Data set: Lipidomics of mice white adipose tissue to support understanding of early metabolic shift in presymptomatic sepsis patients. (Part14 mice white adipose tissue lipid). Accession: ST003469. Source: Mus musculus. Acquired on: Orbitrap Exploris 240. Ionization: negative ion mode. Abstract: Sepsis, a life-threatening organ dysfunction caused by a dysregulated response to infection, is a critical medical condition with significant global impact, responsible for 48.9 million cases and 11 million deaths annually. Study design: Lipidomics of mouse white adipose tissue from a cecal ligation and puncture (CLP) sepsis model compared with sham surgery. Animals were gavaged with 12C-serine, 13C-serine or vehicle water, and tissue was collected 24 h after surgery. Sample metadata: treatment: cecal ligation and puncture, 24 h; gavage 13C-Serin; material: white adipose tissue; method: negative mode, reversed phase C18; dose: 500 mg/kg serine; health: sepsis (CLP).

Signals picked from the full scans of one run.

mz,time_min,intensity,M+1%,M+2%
430.090,3.53,2.8e5,-,-
432.087,3.53,2.6e5,19,-
785.092,3.54,1.4e6,66,46
707.076,3.54,1.1e6,58,86
741.062,3.54,1.1e6,66,46
770.016,3.54,7.6e5,75,50
674.097,3.54,4.8e5,40,-
717.105,3.54,4.7e5,62,51
734.096,3.54,2.8e5,65,44
805.991,3.54,2.2e5,61,68
797.962,3.55,6.3e5,62,43
795.964,3.55,5.6e5,71,-
207.837,3.56,4.9e5,-,-
215.868,3.57,3.6e5,-,-
700.002,3.58,1.1e6,55,65
689.974,3.58,9.3e5,58,95
693.969,3.58,3.5e5,41,22
710.031,3.58,3.5e5,56,42
714.055,3.58,2.3e5,60,67
489.111,3.58,1.5e5,47,26
745.051,3.60,2.0e5,-,-
736.016,3.60,2.0e5,-,-
640.036,3.63,6.6e5,48,60
650.065,3.63,2.4e5,54,28
621.111,3.64,7.7e5,54,31
456.106,3.64,5.0e5,23,97
221.889,3.64,1.8e5,-,-
460.100,3.64,1.7e5,-,-
634.002,3.64,1.7e5,-,-
804.013,3.66,1.8e5,61,81
261.892,3.67,1.6e5,-,-
219.845,3.70,5.8e5,-,-
205.840,3.70,4.6e5,-,-
209.834,3.70,1.6e5,-,-
630.007,3.71,5.8e5,45,83
848.008,3.74,6.9e5,-,-
868.049,3.74,6.1e5,71,97
847.010,3.74,5.9e5,-,-
812.101,3.74,5.1e5,-,-
831.044,3.74,5.0e5,74,101
